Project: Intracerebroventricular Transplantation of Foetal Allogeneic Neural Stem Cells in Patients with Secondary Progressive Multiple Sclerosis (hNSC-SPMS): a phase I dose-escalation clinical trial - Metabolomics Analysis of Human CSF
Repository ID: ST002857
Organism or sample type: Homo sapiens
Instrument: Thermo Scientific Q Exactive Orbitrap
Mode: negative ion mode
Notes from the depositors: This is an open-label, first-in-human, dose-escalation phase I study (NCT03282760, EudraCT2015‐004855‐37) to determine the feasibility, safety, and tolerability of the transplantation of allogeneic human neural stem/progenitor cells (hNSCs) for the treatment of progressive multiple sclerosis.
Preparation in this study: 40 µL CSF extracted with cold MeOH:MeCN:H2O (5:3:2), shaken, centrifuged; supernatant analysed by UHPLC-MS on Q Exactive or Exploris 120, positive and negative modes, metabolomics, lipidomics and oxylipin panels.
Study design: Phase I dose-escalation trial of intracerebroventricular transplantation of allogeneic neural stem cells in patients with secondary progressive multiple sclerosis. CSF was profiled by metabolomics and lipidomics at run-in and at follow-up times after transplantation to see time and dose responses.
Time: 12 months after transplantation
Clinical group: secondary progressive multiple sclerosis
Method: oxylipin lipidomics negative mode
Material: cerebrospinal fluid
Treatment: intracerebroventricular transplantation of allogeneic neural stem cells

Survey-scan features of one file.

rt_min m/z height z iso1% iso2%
4.02 239.0229 1.3e5 - - -
4.02 159.0084 1.1e5 - - -
4.02 282.9944 8.2e4 - - -
4.02 277.1442 6.4e4 - - -
4.02 417.2280 5.7e4 - - -
4.02 295.1374 4.4e4 - - -
4.02 302.0061 3.8e4 - - -
4.02 503.0492 3.7e4 - - -
4.02 174.0010 3.1e4 - - -
4.02 165.0581 2.4e4 - - -
4.02 272.1500 2.1e4 - - -
4.03 301.0408 3.0e5 1 14 -
4.03 312.5062 2.4e5 - - -
4.03 558.0171 2.0e5 1 38 21
4.03 133.0678 1.8e5 - - -
4.03 381.0537 1.6e5 1 36 33
4.03 317.0546 1.6e5 1 24 -
4.03 138.0260 1.3e5 1 13 -
4.03 416.0018 1.1e5 1 36 -
4.03 281.0157 9.0e4 - - -
4.03 343.0526 5.1e4 - - -
4.03 283.1376 5.0e4 - - -
4.03 458.9684 4.6e4 - - -
4.03 264.9832 4.0e4 - - -
4.03 429.0476 3.7e4 - - -
4.03 341.0743 3.4e4 - - -
4.03 395.0039 3.2e4 - - -
4.03 427.0321 2.7e4 - - -
4.03 283.9942 2.6e4 - - -
4.03 179.0738 2.4e4 - - -
4.03 227.0917 2.3e4 - - -
4.03 224.0315 2.7e5 - - -
4.03 297.5811 2.2e5 1 22 16
4.03 296.5107 2.0e5 - - -
4.03 680.0758 1.4e5 1 51 50
4.03 240.0636 1.3e5 - - -
4.03 451.0226 1.3e5 - - -
4.03 313.4957 1.1e5 - - -
4.03 413.0029 9.5e4 - - -
4.03 403.0484 6.7e4 - - -
4.03 151.0784 5.5e4 - - -
4.03 353.0491 5.0e4 - - -
4.03 201.1491 4.8e4 - - -
4.03 297.5082 4.7e4 - - -
4.03 403.1102 4.6e4 - - -
4.03 415.0026 4.1e4 - - -
4.03 361.0629 3.9e4 - - -
4.03 153.0572 3.9e4 - - -
4.03 287.2224 3.9e4 - - -
4.03 360.9741 3.8e4 - - -
4.03 455.9854 3.5e4 - - -
4.03 456.9678 3.3e4 - - -
4.03 256.1997 2.8e4 - - -
4.03 423.1927 2.7e4 - - -
4.03 168.0657 2.6e4 - - -
4.03 243.1240 2.5e4 - - -
4.03 309.2067 2.2e4 - - -
4.04 296.5181 1.3e5 - - -
4.04 435.2959 1.0e5 - - -
4.04 458.0009 9.0e4 1 33 -
4.04 493.0692 4.3e4 - - -
4.04 455.9692 4.0e4 - - -
4.04 525.0412 3.9e4 - - -
4.04 389.2549 3.4e4 - - -
4.04 457.9687 3.4e4 - - -
4.04 212.1288 2.3e4 - - -
4.04 238.6716 2.8e4 - - -
4.04 329.2339 2.4e4 - - -
4.05 222.6833 3.5e4 - - -
4.06 223.3757 6.3e4 - - -
4.06 573.1094 2.1e4 - - -
4.06 495.0489 2.7e5 1 34 26
4.06 449.0432 1.6e5 1 39 27
4.06 485.0199 3.9e4 - - -
4.06 293.1794 2.8e4 - - -
4.06 385.0814 2.5e4 - - -
4.07 541.0365 3.3e4 - - -
4.07 393.1046 3.0e4 - - -
4.07 487.0171 2.2e4 - - -
4.07 259.1188 2.2e4 - - -
4.09 371.2440 1.1e5 1 17 -
4.09 277.1809 6.2e4 - - -
4.09 393.2262 2.1e4 - - -
4.10 215.1648 8.0e4 1 18 -
4.10 315.1811 4.6e4 - - -
4.10 209.0123 4.1e4 - - -
4.10 425.0535 1.4e5 1 25 44
4.10 569.1713 9.2e4 1 33 -
4.10 302.0227 4.0e4 - - -
4.10 303.9886 3.7e4 - - -
4.10 365.0348 2.6e4 - - -
4.10 291.0163 2.6e4 - - -
4.11 301.0232 2.9e5 - - -
4.11 431.0327 2.5e5 1 36 18
4.11 419.0509 1.6e5 1 27 15
4.11 747.3760 9.7e4 1 45 -
4.11 315.0216 7.7e4 - - -
4.11 367.0141 4.5e4 - - -
4.11 216.1236 3.7e4 - - -
4.12 285.2073 1.4e5 1 16 -
